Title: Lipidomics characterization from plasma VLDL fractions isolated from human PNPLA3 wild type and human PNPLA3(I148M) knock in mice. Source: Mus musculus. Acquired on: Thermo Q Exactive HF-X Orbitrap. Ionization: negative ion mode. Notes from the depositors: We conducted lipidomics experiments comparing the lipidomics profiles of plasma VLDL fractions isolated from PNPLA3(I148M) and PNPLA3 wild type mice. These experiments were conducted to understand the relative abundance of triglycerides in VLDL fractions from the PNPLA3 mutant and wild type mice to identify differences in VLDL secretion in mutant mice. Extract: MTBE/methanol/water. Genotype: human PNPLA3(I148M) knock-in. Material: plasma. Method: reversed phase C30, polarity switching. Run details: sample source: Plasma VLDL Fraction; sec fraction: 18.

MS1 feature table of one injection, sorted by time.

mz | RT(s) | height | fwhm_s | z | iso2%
552.943 | 554 | 7.8e4 | 13 | - | -
353.955 | 554 | 7.0e4 | 14 | - | -
249.116 | 554 | 7.3e4 | 9 | - | -
224.951 | 555 | 1.4e5 | 15 | - | -
372.114 | 555 | 8.0e4 | 14 | - | -
231.048 | 555 | 7.7e4 | 13 | - | -
253.145 | 556 | 6.3e4 | 10 | - | -
838.948 | 557 | 7.0e4 | 26 | - | -
372.127 | 557 | 6.2e4 | 7 | - | -
250.161 | 558 | 1.0e5 | 98 | - | -
287.069 | 558 | 6.1e4 | 19 | - | -
590.897 | 559 | 6.0e4 | 12 | - | -
294.954 | 561 | 1.1e5 | 27 | - | -
227.028 | 561 | 6.2e4 | 12 | - | -
210.884 | 561 | 1.3e5 | 9 | - | -
369.878 | 561 | 1.1e5 | 10 | - | -
624.860 | 561 | 7.1e4 | 13 | - | -
424.889 | 562 | 8.4e4 | 14 | - | -
367.135 | 562 | 6.0e4 | 12 | - | -
456.898 | 564 | 7.7e4 | 18 | - | -
602.853 | 564 | 5.6e4 | 8 | - | -
632.883 | 564 | 5.6e4 | 9 | - | -
467.949 | 564 | 5.3e4 | 8 | - | -
237.076 | 565 | 7.7e4 | 13 | - | -
357.116 | 566 | 5.5e4 | 4 | - | -
634.882 | 566 | 5.1e4 | 6 | - | -
299.098 | 567 | 6.4e4 | 19 | - | -
588.836 | 567 | 5.7e4 | 11 | - | -
640.810 | 568 | 7.1e4 | 12 | - | -
253.145 | 568 | 6.4e4 | 6 | - | -
484.955 | 569 | 1.0e5 | 22 | - | -
262.989 | 569 | 6.9e4 | 22 | - | -
248.937 | 569 | 1.5e5 | 13 | - | -
248.827 | 569 | 8.2e4 | 7 | - | -
514.921 | 569 | 6.7e4 | 6 | - | -
403.093 | 569 | 5.1e4 | 6 | - | -
250.981 | 570 | 1.0e5 | 67 | - | -
458.895 | 570 | 6.6e4 | 11 | - | -
534.931 | 570 | 5.8e4 | 18 | - | -
232.932 | 570 | 5.6e4 | 9 | - | -
301.527 | 570 | 5.3e4 | 13 | - | -
249.219 | 571 | 6.7e4 | 12 | - | -
814.601 | 573 | 6.3e4 | 7 | - | -
245.989 | 574 | 6.1e4 | 11 | - | -
249.964 | 575 | 9.0e4 | 9 | - | -
230.041 | 575 | 7.3e4 | 35 | - | -
582.882 | 575 | 6.7e4 | 6 | - | -
242.176 | 576 | 8.5e4 | 20 | - | -
472.936 | 576 | 7.5e4 | 15 | - | -
582.909 | 576 | 7.0e4 | 22 | - | -
550.880 | 576 | 6.8e4 | 6 | - | -
372.127 | 576 | 6.0e4 | 6 | - | -
640.810 | 576 | 5.0e4 | 13 | - | -
279.010 | 577 | 8.0e4 | 10 | - | -
346.997 | 577 | 6.9e4 | 12 | - | -
514.922 | 577 | 6.7e4 | 13 | - | -
415.925 | 577 | 5.1e4 | 11 | - | -
735.582 | 577 | 6.6e4 | 14 | - | -
396.891 | 578 | 6.1e4 | 19 | - | -
208.049 | 578 | 5.3e4 | 8 | - | -
830.624 | 580 | 1.0e5 | 7 | - | -
550.945 | 580 | 8.4e4 | 14 | - | -
838.948 | 580 | 6.1e4 | 17 | - | -
610.843 | 581 | 9.3e4 | 6 | - | -
367.135 | 581 | 9.1e4 | 8 | - | -
658.820 | 581 | 7.5e4 | 5 | - | -
376.067 | 581 | 7.0e4 | 7 | - | -
224.949 | 582 | 1.3e5 | 26 | - | -
624.860 | 583 | 9.7e4 | 102 | - | -
201.099 | 583 | 9.4e4 | 56 | - | -
285.909 | 583 | 6.2e4 | 9 | - | -
362.941 | 584 | 8.4e4 | 11 | - | -
299.098 | 584 | 6.3e4 | 10 | - | -
542.854 | 584 | 5.4e4 | 11 | - | -
330.112 | 584 | 6.3e4 | 7 | - | -
311.169 | 585 | 9.0e4 | 54 | - | -
244.114 | 585 | 8.7e4 | 65 | - | -
550.881 | 585 | 8.3e4 | 15 | - | -
424.889 | 585 | 6.9e4 | 7 | - | -
466.945 | 585 | 6.1e4 | 25 | - | -
224.952 | 586 | 1.3e5 | 10 | - | -
756.944 | 586 | 7.8e4 | 7 | - | -
208.073 | 588 | 7.4e4 | 43 | - | -
248.731 | 589 | 9.4e4 | 6 | - | -
576.883 | 589 | 5.7e4 | 10 | - | -
248.937 | 590 | 1.5e5 | 24 | - | -
248.830 | 590 | 1.1e5 | 52 | - | -
249.120 | 590 | 7.5e4 | 8 | - | -
249.214 | 591 | 7.1e4 | 7 | - | -
325.184 | 591 | 7.0e4 | 35 | - | -
467.948 | 591 | 6.2e4 | 7 | - | -
227.028 | 592 | 6.6e4 | 10 | - | -
814.602 | 592 | 6.5e4 | 14 | - | -
367.135 | 592 | 9.0e4 | 4 | - | -
236.930 | 593 | 9.0e4 | 19 | - | -
249.964 | 593 | 6.5e4 | 5 | - | -
369.878 | 594 | 8.2e4 | 12 | - | -
362.942 | 594 | 6.7e4 | 7 | - | -
212.965 | 594 | 5.9e4 | 12 | - | -
201.099 | 595 | 9.0e4 | 59 | - | -
262.990 | 595 | 6.6e4 | 27 | - | -
458.894 | 595 | 5.1e4 | 4 | - | -
346.998 | 596 | 7.3e4 | 9 | - | -
237.076 | 596 | 7.1e4 | 20 | - | -
642.807 | 596 | 6.4e4 | 21 | - | -
372.127 | 597 | 9.0e4 | 8 | - | -
209.154 | 597 | 5.9e4 | 16 | - | -
294.954 | 598 | 9.1e4 | 35 | - | -
249.009 | 600 | 1.8e5 | 16 | - | -
253.145 | 600 | 6.7e4 | 8 | - | -
372.114 | 601 | 1.1e5 | 22 | - | -
343.124 | 601 | 6.8e4 | 59 | - | -
224.948 | 604 | 1.4e5 | 22 | - | -
396.891 | 604 | 5.0e4 | 8 | - | -
616.871 | 604 | 5.0e4 | 17 | - | -
552.943 | 606 | 7.5e4 | 15 | - | -
830.625 | 607 | 9.7e4 | 10 | - | -
253.145 | 607 | 6.3e4 | 11 | - | -
301.525 | 607 | 5.4e4 | 9 | - | -
838.948 | 607 | 9.3e4 | 25 | - | -
726.646 | 607 | 8.2e4 | 35 | - | -
640.810 | 607 | 8.2e4 | 18 | - | -
249.014 | 608 | 1.1e5 | 9 | - | -
247.795 | 608 | 9.6e4 | 72 | - | -
267.068 | 608 | 8.0e4 | 18 | - | -
840.947 | 608 | 6.3e4 | 4 | - | -
249.009 | 609 | 1.6e5 | 4 | - | -
642.807 | 609 | 6.8e4 | 11 | - | -
225.897 | 609 | 5.6e4 | 7 | - | -
248.731 | 610 | 9.6e4 | 21 | - | -
456.898 | 610 | 7.2e4 | 9 | - | -
582.909 | 610 | 6.9e4 | 16 | - | -
249.219 | 610 | 6.4e4 | 6 | - | -
550.881 | 611 | 7.6e4 | 17 | - | -
376.068 | 612 | 7.7e4 | 6 | - | -
582.882 | 612 | 6.9e4 | 13 | - | -
236.930 | 613 | 9.0e4 | 15 | - | -
304.914 | 613 | 7.1e4 | 5 | - | -
357.064 | 613 | 5.9e4 | 7 | - | -
399.961 | 615 | 5.4e4 | 8 | - | -
492.856 | 615 | 6.0e4 | 10 | - | -
224.951 | 616 | 1.2e5 | 17 | - | -
249.964 | 616 | 6.4e4 | 5 | - | -
353.955 | 617 | 1.1e5 | 32 | - | -
788.532 | 617 | 6.8e4 | 4 | - | -
248.937 | 618 | 1.6e5 | 12 | - | -
317.097 | 618 | 9.0e4 | 9 | - | -
325.184 | 618 | 8.9e4 | 43 | - | -
534.932 | 618 | 6.7e4 | 8 | - | -
747.618 | 619 | 8.9e4 | 58 | - | -
346.997 | 619 | 6.8e4 | 30 | - | -
702.588 | 620 | 1.6e5 | 33 | - | -
769.572 | 620 | 1.1e5 | 37 | - | -
242.176 | 620 | 9.5e4 | 46 | - | -
472.936 | 620 | 6.7e4 | 19 | - | -
770.576 | 621 | 9.4e4 | 15 | - | -
814.602 | 621 | 7.0e4 | 12 | - | -
652.829 | 621 | 6.8e4 | 12 | - | -
249.964 | 622 | 1.0e5 | 10 | - | -
372.127 | 622 | 8.1e4 | 7 | - | -
838.948 | 622 | 8.0e4 | 16 | - | -
230.042 | 622 | 7.6e4 | 20 | - | -
640.811 | 622 | 7.2e4 | 42 | - | -
285.909 | 622 | 5.0e4 | 7 | - | -
245.989 | 623 | 6.7e4 | 11 | - | -
362.876 | 624 | 8.0e4 | 13 | - | -
219.098 | 624 | 5.6e4 | 16 | - | -
550.881 | 625 | 1.1e5 | 45 | - | -
550.945 | 625 | 8.5e4 | 27 | - | -
304.914 | 626 | 7.5e4 | 9 | - | -
243.060 | 626 | 7.3e4 | 25 | - | -
642.807 | 626 | 6.2e4 | 13 | - | -
262.990 | 627 | 9.6e4 | 33 | - | -
568.893 | 627 | 8.8e4 | 8 | - | -
384.949 | 627 | 8.2e4 | 54 | - | -
735.581 | 627 | 7.2e4 | 5 | - | -
845.590 | 629 | 2.0e5 | 11 | 1 | -
249.118 | 629 | 9.4e4 | 130 | - | -
650.405 | 629 | 6.5e4 | 4 | - | -
610.843 | 629 | 5.3e4 | 6 | - | -
376.068 | 630 | 7.4e4 | 5 | - | -
301.526 | 630 | 6.5e4 | 27 | - | -
369.879 | 631 | 7.4e4 | 11 | - | -
208.073 | 633 | 9.5e4 | 46 | - | -
330.112 | 633 | 8.2e4 | 9 | - | -
602.853 | 633 | 5.8e4 | 19 | - | -
536.864 | 634 | 9.1e4 | 55 | - | -
287.069 | 634 | 8.5e4 | 12 | - | -
466.944 | 634 | 6.0e4 | 7 | - | -
455.411 | 634 | 5.0e4 | 7 | - | -
247.795 | 635 | 7.7e4 | 12 | - | -
735.583 | 635 | 5.3e4 | 17 | - | -
582.909 | 636 | 7.1e4 | 20 | - | -
484.955 | 637 | 9.0e4 | 92 | - | -
249.117 | 638 | 8.7e4 | 19 | - | -
610.843 | 638 | 7.4e4 | 7 | - | -
237.076 | 638 | 7.2e4 | 35 | - | -
362.876 | 638 | 6.9e4 | 4 | - | -
224.946 | 638 | 1.4e5 | 50 | - | -
248.830 | 639 | 1.0e5 | 17 | - | -
